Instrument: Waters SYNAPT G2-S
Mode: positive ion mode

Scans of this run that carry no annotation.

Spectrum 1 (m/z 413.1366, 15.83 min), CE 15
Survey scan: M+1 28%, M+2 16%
```text
80.0604 <15%>
94.0379 <11%>
103.8706 <17%>
176.1097 <11%>
211.1477 <10%>
224.8812 <12%>
231.7539 <16%>
263.1056 <12%>
292.7948 <12%>
299.7452 <100%>
310.9169 <10%>
336.0305 <24%>
342.0624 <18%>
388.1534 <10%>
```

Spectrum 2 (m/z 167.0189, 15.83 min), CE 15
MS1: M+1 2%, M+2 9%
```text
63.8875 <22%>
120.9959 <53%>
125.0920 <22%>
134.9910 <100%>
136.0235 <34%>
139.0060 <22%>
152.0187 <82%>
153.0023 <57%>
155.0857 <44%>
157.1694 <82%>
```

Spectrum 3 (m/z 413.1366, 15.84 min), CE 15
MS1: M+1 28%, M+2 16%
```text
184.2394 <26%>
195.0304 <32%>
221.0861 <37%>
300.3365 <100%>
311.2766 <24%>
352.0312 <26%>
366.0385 <31%>
377.3166 <37%>
397.2007 <37%>
409.3078 <24%>
```

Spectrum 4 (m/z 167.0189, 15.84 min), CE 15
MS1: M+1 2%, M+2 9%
```text
75.0270 <46%>
106.9614 <100%>
118.9623 <33%>
153.0027 <59%>
165.0693 <28%>
```

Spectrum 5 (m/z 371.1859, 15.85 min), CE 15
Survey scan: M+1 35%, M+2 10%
```text
118.9976 <57%>
121.0120 <14%>
137.0098 <18%>
137.0411 <8%>
137.8653 <7%>
179.0343 <100%>
181.0141 <9%>
195.0294 <55%>
197.0449 <54%>
240.9164 <9%>
255.0644 <35%>
297.1132 <8%>
336.9638 <12%>
367.3090 <8%>
```

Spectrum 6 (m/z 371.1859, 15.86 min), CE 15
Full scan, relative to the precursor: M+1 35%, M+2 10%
```text
118.9983 <16%>
119.0867 <7%>
121.0152 <8%>
121.0488 <6%>
137.0092 <10%>
145.8935 <5%>
179.0342 <100%>
195.0275 <16%>
197.0471 <24%>
221.0803 <7%>
237.0733 <27%>
255.0632 <6%>
273.8712 <34%>
277.0907 <7%>
```

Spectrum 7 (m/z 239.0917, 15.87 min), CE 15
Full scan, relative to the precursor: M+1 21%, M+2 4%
```text
67.0530 <58%>
75.0081 <100%>
95.0597 <69%>
132.1592 <92%>
157.0259 <67%>
157.9240 <53%>
179.0319 <69%>
181.8237 <61%>
192.9795 <100%>
193.0123 <72%>
196.8226 <56%>
212.0709 <83%>
231.8171 <67%>
234.1223 <53%>
```

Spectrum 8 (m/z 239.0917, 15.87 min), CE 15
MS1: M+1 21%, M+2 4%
```text
58.0545 <61%>
74.9289 <41%>
105.0165 <100%>
135.0441 <65%>
178.9640 <37%>
196.9795 <63%>
197.0233 <90%>
```

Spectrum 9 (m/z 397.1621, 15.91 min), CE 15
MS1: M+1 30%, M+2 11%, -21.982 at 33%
```text
64.9159 <55%>
179.0328 <36%>
180.1812 <45%>
187.8278 <28%>
221.0769 <21%>
267.1097 <36%>
287.7101 <50%>
287.7906 <37%>
303.3223 <25%>
341.1304 <25%>
354.8531 <21%>
372.1696 <25%>
378.3211 <28%>
397.1619 <100%>
```

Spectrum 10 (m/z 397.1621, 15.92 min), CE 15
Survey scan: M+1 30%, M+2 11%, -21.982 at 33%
```text
106.9611 <6%>
119.0004 <11%>
162.8924 <5%>
179.0336 <15%>
192.2208 <7%>
195.0311 <11%>
219.0694 <5%>
226.2515 <5%>
230.0435 <6%>
239.0810 <8%>
273.0782 <8%>
300.0690 <7%>
338.6835 <7%>
397.1607 <100%>
```

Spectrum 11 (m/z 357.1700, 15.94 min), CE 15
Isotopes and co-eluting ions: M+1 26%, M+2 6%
```text
53.9392 <100%>
119.0570 <46%>
179.0327 <88%>
180.0396 <49%>
186.0910 <51%>
194.9569 <41%>
195.1047 <79%>
198.9386 <55%>
200.8078 <64%>
208.0294 <67%>
261.0535 <50%>
265.1091 <50%>
311.8177 <50%>
315.9290 <67%>
```

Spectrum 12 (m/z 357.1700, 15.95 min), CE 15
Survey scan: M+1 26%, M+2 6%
```text
135.0645 <59%>
179.0380 <26%>
194.9555 <25%>
195.0308 <25%>
196.0284 <24%>
209.0119 <22%>
237.1886 <100%>
254.2507 <36%>
259.1183 <26%>
263.9520 <59%>
277.6957 <39%>
278.0672 <24%>
291.3580 <71%>
317.9476 <49%>
```

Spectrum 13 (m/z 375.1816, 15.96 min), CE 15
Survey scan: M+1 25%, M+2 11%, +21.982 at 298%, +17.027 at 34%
```text
75.0267 <14%>
118.9980 <59%>
119.0858 <19%>
121.0140 <17%>
179.0350 <100%>
180.0363 <24%>
181.0311 <15%>
195.0286 <60%>
196.0323 <17%>
197.0459 <28%>
198.0471 <12%>
221.0797 <13%>
237.0787 <15%>
255.0653 <15%>
```

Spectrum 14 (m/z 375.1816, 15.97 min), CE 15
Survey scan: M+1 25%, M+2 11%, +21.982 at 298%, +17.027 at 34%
```text
75.0264 <9%>
118.9977 <43%>
120.0885 <8%>
121.0135 <15%>
137.0081 <10%>
179.0340 <100%>
180.0355 <19%>
195.0289 <64%>
197.0469 <18%>
219.0635 <9%>
221.0831 <13%>
237.0759 <15%>
238.0727 <10%>
255.0636 <14%>
```

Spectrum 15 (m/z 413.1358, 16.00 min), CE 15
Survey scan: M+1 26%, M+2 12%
```text
91.9598 <49%>
160.9061 <44%>
179.0318 <34%>
206.8235 <37%>
239.8791 <45%>
250.9843 <35%>
270.9123 <37%>
275.0958 <85%>
309.1588 <46%>
312.0120 <44%>
325.6673 <35%>
395.4640 <100%>
401.2401 <83%>
402.1119 <37%>
```

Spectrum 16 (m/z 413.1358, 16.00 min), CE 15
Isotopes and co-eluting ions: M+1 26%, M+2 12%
```text
95.8631 <15%>
134.9565 <17%>
135.0807 <16%>
168.0659 <18%>
179.0352 <16%>
192.8814 <21%>
196.8454 <19%>
277.0071 <26%>
313.3289 <13%>
316.3032 <24%>
325.3755 <91%>
370.8808 <100%>
407.6886 <51%>
```

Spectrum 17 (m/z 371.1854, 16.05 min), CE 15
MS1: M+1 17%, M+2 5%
```text
88.0304 <4%>
118.9969 <17%>
121.0146 <9%>
137.0078 <6%>
159.0630 <5%>
179.0342 <100%>
195.0293 <62%>
197.0449 <32%>
221.0795 <4%>
237.0783 <25%>
255.0655 <12%>
255.0876 <6%>
265.9105 <7%>
351.4030 <4%>
```

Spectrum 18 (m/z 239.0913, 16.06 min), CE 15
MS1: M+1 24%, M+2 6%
```text
70.0651 <16%>
109.9888 <22%>
118.9949 <26%>
137.0069 <29%>
138.9589 <38%>
173.0925 <21%>
179.0398 <43%>
182.9600 <18%>
192.9872 <21%>
197.0249 <19%>
197.0467 <40%>
197.2321 <100%>
198.0270 <30%>
215.0341 <18%>
```

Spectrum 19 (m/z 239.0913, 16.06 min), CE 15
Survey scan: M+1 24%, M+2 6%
```text
89.0592 <82%>
91.0543 <100%>
95.0878 <87%>
178.9636 <92%>
205.0545 <92%>
220.1496 <56%>
```

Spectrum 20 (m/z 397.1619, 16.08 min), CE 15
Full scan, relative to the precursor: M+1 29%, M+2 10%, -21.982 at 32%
```text
97.9340 <8%>
121.0128 <10%>
121.0927 <9%>
162.8524 <8%>
173.1817 <8%>
175.0702 <7%>
179.0354 <10%>
195.0281 <22%>
196.1914 <8%>
235.0629 <14%>
255.1057 <8%>
286.8681 <7%>
319.9084 <7%>
397.1631 <100%>
```

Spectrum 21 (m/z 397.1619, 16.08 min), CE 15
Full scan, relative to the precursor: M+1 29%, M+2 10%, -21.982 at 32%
```text
77.0237 <23%>
102.9430 <9%>
179.0343 <34%>
180.0326 <14%>
195.0297 <28%>
197.0464 <13%>
221.0796 <25%>
229.9166 <16%>
247.2330 <18%>
254.8751 <11%>
271.8248 <52%>
306.3178 <21%>
351.9211 <13%>
397.1612 <100%>
```

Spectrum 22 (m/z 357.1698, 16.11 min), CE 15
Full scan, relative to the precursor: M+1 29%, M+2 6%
```text
52.9581 <64%>
56.9924 <48%>
156.9982 <56%>
166.9365 <47%>
179.0331 <100%>
194.1349 <71%>
194.9619 <44%>
223.2590 <67%>
263.0562 <69%>
286.9385 <44%>
299.9214 <49%>
312.2513 <56%>
334.7957 <47%>
350.9239 <46%>
```

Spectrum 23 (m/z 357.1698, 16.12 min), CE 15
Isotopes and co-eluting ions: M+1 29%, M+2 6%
```text
82.0696 <12%>
91.0564 <17%>
156.8537 <11%>
157.0434 <12%>
179.0356 <22%>
180.0330 <17%>
192.9836 <12%>
203.0937 <15%>
217.0032 <15%>
221.0855 <11%>
265.2723 <19%>
306.9302 <100%>
321.9664 <13%>
324.2300 <20%>
```

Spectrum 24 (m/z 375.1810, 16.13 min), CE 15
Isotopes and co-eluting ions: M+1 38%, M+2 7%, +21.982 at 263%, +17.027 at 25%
```text
118.9983 <32%>
119.0869 <10%>
121.0138 <15%>
137.0083 <15%>
179.0344 <100%>
180.0369 <13%>
181.0316 <12%>
195.0295 <53%>
196.0303 <8%>
197.0467 <15%>
221.0839 <9%>
222.0845 <9%>
237.0759 <17%>
255.0679 <8%>
```

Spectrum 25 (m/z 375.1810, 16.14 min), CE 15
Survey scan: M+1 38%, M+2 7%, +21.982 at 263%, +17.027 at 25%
```text
118.9974 <33%>
119.0856 <9%>
121.0128 <12%>
137.0129 <9%>
179.0341 <100%>
180.0359 <17%>
181.0324 <11%>
195.0293 <48%>
197.0421 <10%>
197.0464 <13%>
213.0397 <9%>
219.0650 <12%>
237.0757 <14%>
255.0661 <11%>
```

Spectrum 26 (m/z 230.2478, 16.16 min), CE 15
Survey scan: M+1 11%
```text
113.9145 <56%>
177.0741 <40%>
178.9628 <36%>
192.8876 <60%>
193.9758 <35%>
194.9584 <100%>
194.9625 <47%>
194.9863 <26%>
212.2377 <75%>
230.2497 <35%>
```

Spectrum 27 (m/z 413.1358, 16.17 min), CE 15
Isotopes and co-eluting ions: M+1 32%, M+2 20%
```text
69.0691 <20%>
70.9085 <14%>
82.8815 <25%>
166.2120 <20%>
174.9528 <24%>
179.0048 <15%>
201.8685 <14%>
241.2927 <14%>
249.9261 <100%>
273.8462 <23%>
306.1226 <18%>
315.2806 <17%>
394.9519 <17%>
405.7147 <37%>
```

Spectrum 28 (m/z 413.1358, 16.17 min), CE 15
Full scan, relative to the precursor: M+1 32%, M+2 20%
```text
68.9620 <26%>
92.9495 <37%>
181.1193 <34%>
204.0511 <31%>
230.1396 <100%>
318.3770 <24%>
343.8485 <31%>
```

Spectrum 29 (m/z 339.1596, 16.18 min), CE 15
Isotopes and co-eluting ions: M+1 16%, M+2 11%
```text
106.0632 <40%>
176.9863 <28%>
189.1451 <36%>
201.0152 <77%>
241.1906 <76%>
242.9830 <49%>
272.9597 <28%>
282.0390 <28%>
282.1824 <40%>
288.7673 <28%>
289.2969 <100%>
298.2658 <49%>
299.3614 <26%>
305.2056 <37%>
```

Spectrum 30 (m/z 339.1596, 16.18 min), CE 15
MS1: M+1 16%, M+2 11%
```text
80.8916 <52%>
97.9933 <33%>
130.8472 <29%>
154.8861 <24%>
176.9353 <100%>
201.2479 <30%>
202.0730 <24%>
218.0549 <43%>
249.0092 <71%>
251.2317 <33%>
278.1009 <41%>
304.2119 <90%>
317.8915 <27%>
```

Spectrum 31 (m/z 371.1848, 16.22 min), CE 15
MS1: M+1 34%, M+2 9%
```text
99.9107 <22%>
104.9832 <13%>
118.9983 <34%>
121.0138 <23%>
135.0322 <12%>
137.0079 <16%>
179.0342 <100%>
182.9483 <9%>
195.0287 <41%>
197.0479 <31%>
219.0643 <9%>
221.0851 <9%>
222.8391 <19%>
237.0770 <14%>
```

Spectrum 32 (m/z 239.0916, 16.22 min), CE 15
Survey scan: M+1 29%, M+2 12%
```text
56.0493 <40%>
79.0160 <42%>
110.9799 <66%>
114.9791 <43%>
138.9909 <54%>
147.0335 <100%>
164.0520 <60%>
178.9643 <54%>
197.0425 <57%>
216.1227 <43%>
224.9997 <83%>
226.1584 <63%>
227.1249 <46%>
```

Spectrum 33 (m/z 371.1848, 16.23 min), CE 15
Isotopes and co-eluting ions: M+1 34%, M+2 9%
```text
75.0245 <10%>
118.9970 <27%>
121.0125 <15%>
137.0074 <7%>
179.0336 <100%>
195.0287 <42%>
197.0470 <8%>
211.0804 <39%>
219.0660 <9%>
221.0802 <5%>
237.0712 <6%>
237.0810 <5%>
339.1601 <8%>
357.1666 <11%>
```

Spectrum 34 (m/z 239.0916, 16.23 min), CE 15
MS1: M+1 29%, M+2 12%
```text
60.9801 <33%>
109.0630 <53%>
118.9991 <58%>
165.0721 <28%>
179.0361 <100%>
182.0101 <34%>
196.9601 <32%>
200.0455 <45%>
210.9886 <53%>
228.7754 <43%>
```

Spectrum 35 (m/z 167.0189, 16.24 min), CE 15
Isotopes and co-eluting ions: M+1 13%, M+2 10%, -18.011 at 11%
```text
80.1024 <22%>
86.1112 <31%>
96.9119 <27%>
99.0317 <28%>
110.0361 <100%>
134.9933 <51%>
134.9982 <25%>
136.9749 <23%>
137.0118 <36%>
138.0086 <24%>
156.9654 <27%>
157.8140 <32%>
160.0172 <37%>
163.1138 <29%>
```

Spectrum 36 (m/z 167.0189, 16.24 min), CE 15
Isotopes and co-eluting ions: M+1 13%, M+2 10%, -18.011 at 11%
```text
60.0296 <67%>
60.0688 <100%>
74.1074 <25%>
75.0266 <13%>
134.9908 <15%>
137.0069 <19%>
153.0032 <42%>
```

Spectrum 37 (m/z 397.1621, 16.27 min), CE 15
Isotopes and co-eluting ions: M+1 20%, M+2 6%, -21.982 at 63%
```text
75.0267 <5%>
134.9959 <6%>
135.0643 <5%>
137.0415 <6%>
153.0070 <14%>
174.0768 <10%>
179.0347 <36%>
194.0216 <7%>
196.0306 <8%>
230.2026 <8%>
237.0694 <8%>
255.0673 <7%>
357.1623 <8%>
397.1637 <100%>
```

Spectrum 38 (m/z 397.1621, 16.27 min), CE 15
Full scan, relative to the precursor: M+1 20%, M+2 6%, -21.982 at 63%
```text
120.9951 <13%>
137.0120 <7%>
161.0762 <6%>
179.0262 <10%>
179.0309 <19%>
179.0365 <9%>
189.1451 <7%>
195.0311 <6%>
197.0458 <9%>
219.0669 <11%>
221.0860 <8%>
334.0934 <11%>
383.1205 <6%>
397.1619 <100%>
```

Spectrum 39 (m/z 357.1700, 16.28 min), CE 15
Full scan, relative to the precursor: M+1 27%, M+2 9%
```text
80.9104 <50%>
88.0252 <100%>
88.0842 <67%>
179.0311 <92%>
225.1283 <62%>
226.1190 <47%>
227.0371 <62%>
239.0793 <53%>
240.1670 <100%>
268.2982 <80%>
293.2143 <63%>
302.1400 <53%>
312.8048 <57%>
323.3482 <48%>
```

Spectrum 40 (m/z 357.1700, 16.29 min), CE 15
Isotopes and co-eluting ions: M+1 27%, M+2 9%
```text
131.8916 <37%>
144.9291 <42%>
159.0657 <45%>
179.0312 <62%>
179.0808 <46%>
195.0317 <61%>
197.0446 <58%>
209.0454 <42%>
233.2486 <62%>
238.2681 <56%>
245.9005 <46%>
314.7089 <51%>
320.2198 <100%>
322.8730 <54%>
```

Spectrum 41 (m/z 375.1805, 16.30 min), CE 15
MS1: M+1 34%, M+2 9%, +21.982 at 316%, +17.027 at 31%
```text
118.9985 <53%>
119.0869 <19%>
121.0140 <23%>
179.0346 <100%>
180.0363 <28%>
181.0332 <13%>
195.0289 <94%>
196.0314 <13%>
197.0427 <12%>
198.0501 <14%>
221.0792 <14%>
237.0753 <19%>
238.0779 <11%>
255.0645 <11%>
```

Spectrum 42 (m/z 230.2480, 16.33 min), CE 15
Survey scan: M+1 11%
```text
62.0611 <47%>
101.8866 <31%>
113.9470 <36%>
134.1449 <39%>
163.9863 <70%>
171.9078 <72%>
194.9545 <47%>
194.9633 <100%>
195.9595 <32%>
195.9779 <40%>
199.1541 <59%>
212.9693 <36%>
214.9493 <47%>
230.2450 <48%>
```

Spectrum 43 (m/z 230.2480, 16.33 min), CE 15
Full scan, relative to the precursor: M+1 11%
```text
51.0503 <15%>
53.9721 <15%>
140.1353 <35%>
181.2283 <42%>
194.9592 <100%>
195.0656 <17%>
196.9538 <18%>
197.9537 <26%>
197.9901 <29%>
212.2341 <34%>
```

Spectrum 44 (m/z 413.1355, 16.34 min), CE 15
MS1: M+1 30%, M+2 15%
```text
146.8817 <58%>
220.1171 <53%>
252.2991 <59%>
278.9671 <66%>
299.3194 <62%>
315.8452 <72%>
323.7525 <55%>
331.7246 <100%>
334.1344 <54%>
359.9059 <51%>
379.9873 <80%>
385.0980 <74%>
403.1819 <100%>
411.2204 <53%>
```

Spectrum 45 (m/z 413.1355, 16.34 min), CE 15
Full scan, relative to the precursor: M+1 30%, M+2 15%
```text
117.0713 <73%>
126.0413 <76%>
155.0504 <45%>
179.8590 <67%>
222.1840 <79%>
253.1059 <100%>
266.1091 <58%>
297.0102 <79%>
312.1267 <48%>
350.4203 <55%>
357.4143 <52%>
398.2395 <45%>
```

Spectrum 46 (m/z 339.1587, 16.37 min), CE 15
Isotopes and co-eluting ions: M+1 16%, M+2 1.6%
```text
107.0508 <50%>
120.0815 <60%>
121.1594 <22%>
147.0087 <32%>
178.9028 <44%>
206.1297 <24%>
207.8584 <28%>
214.0329 <23%>
252.1003 <41%>
264.2782 <100%>
277.9512 <44%>
304.2132 <39%>
315.8807 <56%>
336.1960 <23%>
```

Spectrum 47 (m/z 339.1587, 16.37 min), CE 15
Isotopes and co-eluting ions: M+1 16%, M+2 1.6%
```text
138.1258 <44%>
161.0260 <36%>
221.8697 <100%>
236.0909 <43%>
298.9206 <39%>
305.8794 <28%>
320.8560 <51%>
322.2115 <85%>
334.3590 <25%>
334.7650 <31%>
```

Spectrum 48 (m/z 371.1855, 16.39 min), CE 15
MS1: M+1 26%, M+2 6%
```text
75.0264 <20%>
118.9983 <50%>
121.0151 <9%>
137.0073 <9%>
165.0169 <10%>
179.0347 <100%>
195.0298 <61%>
196.0316 <9%>
197.0435 <18%>
197.0512 <9%>
219.0643 <13%>
237.0763 <19%>
255.0655 <27%>
339.1576 <12%>
```

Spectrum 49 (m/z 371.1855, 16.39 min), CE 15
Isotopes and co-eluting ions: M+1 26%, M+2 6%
```text
91.0556 <8%>
118.9977 <32%>
121.0151 <12%>
137.0091 <22%>
159.0638 <6%>
179.0336 <100%>
195.0294 <38%>
197.0448 <8%>
213.0375 <7%>
216.2448 <11%>
219.0738 <9%>
221.2742 <6%>
237.0757 <26%>
255.0660 <9%>
```

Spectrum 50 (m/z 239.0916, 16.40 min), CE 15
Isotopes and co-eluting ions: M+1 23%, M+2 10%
```text
75.9246 <39%>
94.0697 <39%>
98.9772 <38%>
108.0562 <100%>
110.9702 <34%>
134.9925 <33%>
135.0634 <30%>
174.0612 <45%>
178.9668 <72%>
179.0311 <77%>
185.0553 <33%>
192.8694 <30%>
192.9815 <64%>
211.7615 <30%>
```

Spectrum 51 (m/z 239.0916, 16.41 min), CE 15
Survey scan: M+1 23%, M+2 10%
```text
77.9374 <23%>
178.9638 <100%>
180.9653 <25%>
196.1103 <75%>
196.8406 <46%>
```

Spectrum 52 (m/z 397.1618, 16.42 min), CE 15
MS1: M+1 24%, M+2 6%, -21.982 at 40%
```text
81.0787 <8%>
100.0899 <7%>
109.9491 <17%>
118.9969 <11%>
125.9729 <6%>
150.0487 <8%>
153.9830 <12%>
179.0311 <10%>
196.0264 <10%>
241.1230 <9%>
316.7643 <11%>
324.3498 <17%>
348.8176 <6%>
397.1616 <100%>
```

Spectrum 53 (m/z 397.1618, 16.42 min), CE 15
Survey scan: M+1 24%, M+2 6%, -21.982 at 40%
```text
134.9931 <7%>
179.0283 <5%>
179.0352 <13%>
195.0292 <8%>
197.0410 <5%>
221.0845 <4%>
234.2519 <7%>
237.0806 <7%>
261.7177 <5%>
298.1082 <5%>
343.2556 <6%>
367.1651 <5%>
387.0518 <5%>
397.1611 <100%>
```

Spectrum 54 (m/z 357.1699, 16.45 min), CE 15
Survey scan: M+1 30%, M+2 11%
```text
97.9832 <12%>
117.8876 <12%>
118.9973 <12%>
125.0636 <43%>
179.0344 <22%>
186.0587 <16%>
195.0299 <17%>
201.8042 <100%>
204.8672 <14%>
255.0708 <17%>
272.2449 <22%>
328.0951 <18%>
340.9812 <14%>
346.6704 <15%>
```

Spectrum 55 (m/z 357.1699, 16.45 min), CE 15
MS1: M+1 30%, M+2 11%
```text
75.0273 <14%>
91.0573 <12%>
118.9988 <12%>
120.9503 <23%>
133.0527 <16%>
165.0980 <100%>
179.0314 <46%>
193.9657 <23%>
223.0983 <42%>
238.9863 <19%>
246.8644 <14%>
246.9613 <28%>
252.0291 <12%>
297.1270 <18%>
```

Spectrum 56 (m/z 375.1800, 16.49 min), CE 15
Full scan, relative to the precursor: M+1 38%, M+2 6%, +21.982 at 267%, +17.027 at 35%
```text
118.9978 <52%>
119.0867 <12%>
119.9989 <7%>
121.0137 <19%>
137.0092 <13%>
179.0346 <100%>
180.0383 <13%>
195.0300 <64%>
197.0448 <22%>
213.0402 <13%>
219.0657 <10%>
221.0803 <8%>
237.0767 <21%>
255.0666 <8%>
```

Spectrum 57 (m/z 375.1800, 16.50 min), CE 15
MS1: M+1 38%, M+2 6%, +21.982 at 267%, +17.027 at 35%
```text
91.0546 <5%>
118.9982 <30%>
119.0865 <10%>
121.0142 <13%>
137.0084 <16%>
179.0342 <100%>
180.0335 <10%>
181.0334 <13%>
195.0293 <34%>
196.0298 <6%>
197.0468 <16%>
221.0807 <8%>
237.0757 <13%>
255.0654 <7%>
```

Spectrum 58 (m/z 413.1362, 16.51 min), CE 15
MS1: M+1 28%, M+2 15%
```text
197.0480 <50%>
213.0298 <51%>
218.0553 <69%>
223.0009 <45%>
260.2099 <39%>
271.8662 <74%>
276.7493 <72%>
288.0377 <41%>
291.2279 <100%>
344.7894 <58%>
357.9679 <35%>
374.9644 <53%>
392.2285 <88%>
413.1381 <41%>
```

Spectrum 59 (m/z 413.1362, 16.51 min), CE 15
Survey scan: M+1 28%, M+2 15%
```text
118.9997 <74%>
134.8409 <35%>
141.1216 <100%>
152.0576 <36%>
162.1260 <39%>
174.9564 <26%>
189.1449 <37%>
213.0426 <47%>
232.1582 <41%>
255.0636 <66%>
276.1641 <43%>
312.1144 <21%>
329.1011 <27%>
410.7031 <49%>
```

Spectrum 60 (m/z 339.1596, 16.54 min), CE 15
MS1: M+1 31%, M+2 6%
```text
81.9496 <30%>
129.8502 <30%>
149.1201 <33%>
160.9732 <31%>
164.1289 <30%>
189.8625 <30%>
202.0056 <33%>
243.1911 <38%>
244.7872 <30%>
274.7175 <100%>
288.1576 <54%>
288.2427 <38%>
320.3023 <31%>
324.2214 <34%>
```

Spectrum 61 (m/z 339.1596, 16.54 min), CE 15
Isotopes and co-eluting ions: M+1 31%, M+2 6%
```text
134.0678 <14%>
157.0323 <10%>
163.1619 <12%>
191.9604 <10%>
209.1495 <11%>
216.1805 <30%>
231.9588 <9%>
240.2340 <14%>
251.0498 <27%>
260.2434 <14%>
293.2535 <15%>
297.1133 <16%>
322.2133 <13%>
330.2740 <100%>
```

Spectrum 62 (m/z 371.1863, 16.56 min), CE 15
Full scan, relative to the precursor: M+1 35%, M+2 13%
```text
75.0264 <10%>
118.9983 <39%>
119.0863 <12%>
137.0082 <21%>
179.0340 <100%>
195.0298 <58%>
197.0496 <15%>
213.0388 <10%>
219.0657 <21%>
221.0829 <11%>
237.0768 <16%>
239.0897 <11%>
255.0663 <20%>
255.0852 <8%>
```

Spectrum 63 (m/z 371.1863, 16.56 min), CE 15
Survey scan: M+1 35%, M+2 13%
```text
75.0253 <11%>
118.9987 <24%>
119.0846 <10%>
121.0132 <7%>
121.0170 <7%>
137.0087 <11%>
179.0341 <100%>
195.0298 <52%>
196.0278 <10%>
197.0449 <44%>
219.0639 <22%>
237.0754 <35%>
251.9560 <6%>
255.0663 <26%>
```

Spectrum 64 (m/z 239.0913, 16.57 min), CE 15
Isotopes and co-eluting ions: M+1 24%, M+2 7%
```text
91.0540 <45%>
100.0986 <66%>
102.1160 <47%>
139.1371 <45%>
140.1426 <49%>
151.1104 <51%>
179.0374 <87%>
180.8684 <66%>
180.9574 <51%>
185.9916 <72%>
191.8564 <100%>
199.0061 <43%>
217.7546 <43%>
230.7699 <45%>
```

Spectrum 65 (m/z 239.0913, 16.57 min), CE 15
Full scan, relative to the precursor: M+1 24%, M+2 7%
```text
82.0228 <100%>
118.9863 <69%>
140.0757 <59%>
173.0992 <66%>
181.0245 <66%>
184.1134 <53%>
192.9813 <91%>
196.9342 <50%>
197.0015 <66%>
```

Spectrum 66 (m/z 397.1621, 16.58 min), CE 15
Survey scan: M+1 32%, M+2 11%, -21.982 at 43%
```text
76.0313 <6%>
118.9967 <6%>
137.0400 <4%>
153.0004 <7%>
161.0797 <5%>
179.0345 <22%>
195.0293 <22%>
228.0558 <6%>
255.0588 <5%>
269.1935 <6%>
289.1616 <5%>
309.9541 <5%>
346.4137 <5%>
397.1623 <100%>
```

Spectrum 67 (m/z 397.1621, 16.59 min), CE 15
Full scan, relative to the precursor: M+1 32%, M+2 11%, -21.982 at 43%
```text
112.0188 <29%>
159.0504 <19%>
175.0036 <26%>
179.0289 <15%>
179.0337 <15%>
190.9768 <19%>
194.0578 <22%>
195.0337 <73%>
211.0598 <14%>
213.0370 <20%>
240.0753 <20%>
271.7653 <20%>
317.3357 <18%>
397.1610 <100%>
```

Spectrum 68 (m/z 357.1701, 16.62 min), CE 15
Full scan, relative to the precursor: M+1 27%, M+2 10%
```text
65.9749 <64%>
86.0145 <87%>
112.1149 <62%>
115.9483 <100%>
153.0090 <53%>
198.0237 <30%>
202.0111 <31%>
225.9901 <31%>
242.0756 <30%>
289.0227 <37%>
344.1035 <33%>
345.1056 <58%>
349.9724 <35%>
350.1547 <50%>
```

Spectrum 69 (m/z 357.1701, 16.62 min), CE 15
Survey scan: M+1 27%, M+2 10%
```text
75.0251 <20%>
79.0546 <19%>
110.8840 <36%>
118.9990 <36%>
169.0002 <27%>
179.0331 <100%>
179.0395 <55%>
180.0386 <48%>
195.0317 <49%>
196.0267 <21%>
198.0456 <18%>
211.1233 <20%>
297.1230 <28%>
312.2286 <17%>
```

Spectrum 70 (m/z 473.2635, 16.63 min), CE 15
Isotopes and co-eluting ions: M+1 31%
```text
84.0563 <25%>
134.8673 <36%>
135.1672 <47%>
194.9588 <25%>
196.9613 <28%>
199.7625 <82%>
209.0909 <36%>
291.1258 <36%>
379.9554 <51%>
386.2567 <25%>
391.9732 <36%>
412.9871 <25%>
465.5028 <31%>
471.4814 <100%>
```

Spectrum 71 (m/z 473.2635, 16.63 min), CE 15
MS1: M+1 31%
```text
126.0824 <45%>
129.0346 <25%>
132.9074 <63%>
137.8292 <25%>
179.8795 <78%>
180.9621 <32%>
194.9596 <100%>
195.9641 <39%>
196.9562 <49%>
196.9752 <50%>
198.9747 <29%>
405.8841 <30%>
449.2998 <71%>
459.1353 <38%>
```

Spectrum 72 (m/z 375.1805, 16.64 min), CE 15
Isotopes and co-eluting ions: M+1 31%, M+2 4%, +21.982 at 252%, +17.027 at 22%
```text
118.9989 <27%>
119.0844 <7%>
121.0145 <13%>
169.1526 <11%>
179.0343 <100%>
180.0372 <9%>
181.0315 <11%>
195.0288 <61%>
196.0271 <7%>
197.0439 <16%>
219.0637 <9%>
237.0743 <13%>
238.8266 <7%>
293.9369 <10%>
```

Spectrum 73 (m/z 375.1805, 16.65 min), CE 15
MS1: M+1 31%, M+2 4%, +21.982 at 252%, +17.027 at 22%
```text
75.0265 <17%>
104.9822 <15%>
118.9981 <58%>
121.0145 <26%>
137.0078 <19%>
179.0342 <100%>
193.0488 <13%>
195.0297 <88%>
196.0285 <15%>
197.0452 <24%>
198.0474 <12%>
219.0641 <16%>
237.0761 <22%>
255.0664 <19%>
```

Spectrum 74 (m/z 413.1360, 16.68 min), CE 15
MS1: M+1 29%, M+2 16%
```text
70.0946 <21%>
91.0565 <29%>
97.0865 <33%>
107.0871 <21%>
119.0870 <100%>
129.0260 <24%>
139.9800 <24%>
153.8505 <38%>
179.0344 <17%>
224.8029 <29%>
290.2281 <36%>
293.1919 <17%>
360.3102 <16%>
```

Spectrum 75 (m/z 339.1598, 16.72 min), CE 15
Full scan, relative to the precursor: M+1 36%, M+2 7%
```text
86.9719 <26%>
107.8743 <37%>
127.9668 <26%>
169.8163 <30%>
173.1671 <100%>
262.1830 <26%>
280.2339 <36%>
294.2403 <27%>
301.0712 <72%>
307.7825 <29%>
312.9438 <28%>
324.3420 <42%>
325.2793 <84%>
337.0833 <58%>
```

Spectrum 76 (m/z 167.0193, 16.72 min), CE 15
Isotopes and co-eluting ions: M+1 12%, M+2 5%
```text
73.9557 <48%>
82.0137 <19%>
87.0710 <100%>
118.9976 <58%>
134.9931 <64%>
135.0135 <22%>
137.0068 <20%>
162.9905 <44%>
```

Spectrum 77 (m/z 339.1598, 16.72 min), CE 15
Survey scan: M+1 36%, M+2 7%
```text
155.0872 <26%>
178.9303 <39%>
181.0542 <38%>
216.1160 <24%>
240.2328 <100%>
304.2135 <31%>
```

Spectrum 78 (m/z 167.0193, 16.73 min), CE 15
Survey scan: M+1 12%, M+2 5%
```text
134.9911 <66%>
134.9953 <73%>
137.0068 <62%>
138.9424 <100%>
```

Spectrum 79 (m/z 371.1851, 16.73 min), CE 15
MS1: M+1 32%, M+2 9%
```text
75.0265 <10%>
118.9979 <41%>
119.0857 <8%>
121.0146 <14%>
137.0094 <16%>
179.0344 <100%>
195.0290 <60%>
197.0432 <28%>
219.0671 <14%>
221.0795 <10%>
237.0722 <10%>
237.0763 <22%>
304.8670 <8%>
347.6823 <11%>
```

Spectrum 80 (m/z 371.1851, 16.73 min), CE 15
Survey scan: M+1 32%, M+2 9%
```text
118.9983 <49%>
121.0140 <20%>
137.0078 <6%>
179.0341 <100%>
193.0464 <7%>
195.0282 <81%>
197.0440 <17%>
219.0639 <18%>
221.0767 <10%>
221.0825 <8%>
237.0766 <32%>
239.0919 <10%>
255.0684 <7%>
339.1547 <7%>
```

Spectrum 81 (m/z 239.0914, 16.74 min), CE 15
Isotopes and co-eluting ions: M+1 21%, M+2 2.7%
```text
55.0650 <44%>
83.0306 <54%>
88.9004 <54%>
102.0278 <42%>
106.1144 <44%>
124.0117 <60%>
137.8857 <42%>
151.8404 <46%>
164.9030 <44%>
179.0368 <60%>
187.0982 <60%>
191.0019 <100%>
197.9623 <59%>
204.1422 <37%>
```

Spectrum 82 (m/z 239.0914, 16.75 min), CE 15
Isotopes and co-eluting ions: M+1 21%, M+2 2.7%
```text
135.0602 <39%>
136.0649 <55%>
148.1216 <75%>
163.0057 <73%>
171.7861 <66%>
179.0349 <48%>
197.9623 <41%>
198.9807 <45%>
218.0998 <100%>
222.9078 <82%>
```

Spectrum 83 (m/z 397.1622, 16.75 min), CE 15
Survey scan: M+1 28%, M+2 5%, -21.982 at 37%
```text
87.0432 <6%>
112.0026 <6%>
122.0149 <8%>
179.0332 <13%>
179.7869 <10%>
191.0318 <9%>
194.7791 <8%>
222.0781 <6%>
244.1580 <8%>
273.9025 <6%>
278.3279 <6%>
295.0169 <9%>
310.6801 <6%>
397.1624 <100%>
```

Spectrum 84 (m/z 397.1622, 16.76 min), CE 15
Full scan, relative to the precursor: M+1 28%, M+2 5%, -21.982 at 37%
```text
91.0565 <18%>
118.9965 <22%>
119.0013 <12%>
179.0345 <45%>
182.0334 <18%>
193.0534 <11%>
195.0254 <17%>
237.0778 <15%>
257.9178 <16%>
265.0954 <19%>
271.1584 <11%>
304.3697 <14%>
390.8753 <12%>
397.1595 <100%>
```

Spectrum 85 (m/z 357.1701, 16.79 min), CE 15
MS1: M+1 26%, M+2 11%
```text
71.9557 <68%>
119.0004 <91%>
128.9923 <62%>
129.8951 <70%>
168.0511 <60%>
173.2159 <60%>
196.0726 <70%>
256.9905 <100%>
258.2250 <79%>
266.9873 <72%>
267.0748 <66%>
267.3108 <60%>
286.1046 <85%>
339.1025 <72%>
```

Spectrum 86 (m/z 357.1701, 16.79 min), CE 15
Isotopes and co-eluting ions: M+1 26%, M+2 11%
```text
104.9828 <18%>
109.0478 <18%>
173.0301 <11%>
179.0337 <80%>
181.0302 <28%>
190.1712 <11%>
194.9561 <27%>
195.0322 <31%>
196.0325 <14%>
225.8893 <100%>
300.2770 <24%>
308.0143 <14%>
315.2504 <13%>
322.2289 <12%>
```

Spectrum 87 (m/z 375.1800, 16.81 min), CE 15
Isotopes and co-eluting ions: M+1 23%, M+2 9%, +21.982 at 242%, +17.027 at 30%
```text
75.0277 <7%>
118.9981 <25%>
119.0859 <10%>
121.0136 <15%>
137.0090 <13%>
179.0343 <100%>
180.0354 <11%>
195.0293 <57%>
196.0269 <12%>
197.0464 <15%>
219.0646 <8%>
237.0749 <19%>
238.0763 <11%>
255.0655 <10%>
```

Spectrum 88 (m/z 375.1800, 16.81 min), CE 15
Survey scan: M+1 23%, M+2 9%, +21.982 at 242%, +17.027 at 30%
```text
118.9981 <32%>
119.0870 <15%>
137.0081 <27%>
159.0605 <9%>
179.0344 <100%>
180.0373 <16%>
181.0315 <11%>
193.0501 <10%>
195.0298 <83%>
196.0301 <10%>
197.0438 <20%>
221.0816 <12%>
237.0760 <25%>
255.0658 <10%>
```

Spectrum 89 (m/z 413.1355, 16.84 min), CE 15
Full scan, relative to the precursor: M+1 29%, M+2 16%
```text
81.9804 <70%>
93.1162 <64%>
192.0176 <62%>
206.9238 <94%>
214.0102 <77%>
241.1502 <84%>
307.8964 <65%>
347.1263 <55%>
356.8380 <80%>
362.6877 <74%>
362.7741 <100%>
363.4321 <67%>
389.4068 <67%>
407.8230 <57%>
```

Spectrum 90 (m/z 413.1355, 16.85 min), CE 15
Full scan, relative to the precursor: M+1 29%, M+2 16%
```text
63.0526 <27%>
64.0678 <37%>
110.8460 <27%>
137.1065 <42%>
141.1482 <37%>
142.9774 <29%>
233.1404 <19%>
321.1627 <26%>
336.8509 <47%>
348.8796 <28%>
353.8126 <19%>
355.6543 <96%>
372.0767 <36%>
397.7154 <100%>
```

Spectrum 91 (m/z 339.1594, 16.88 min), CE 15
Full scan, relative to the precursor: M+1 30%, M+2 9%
```text
51.0120 <67%>
101.0539 <75%>
106.9912 <60%>
154.9659 <56%>
180.1454 <46%>
196.0604 <53%>
202.7601 <47%>
222.0944 <51%>
240.2310 <49%>
292.0225 <100%>
293.2576 <51%>
294.6915 <53%>
306.2868 <46%>
329.0104 <63%>
```
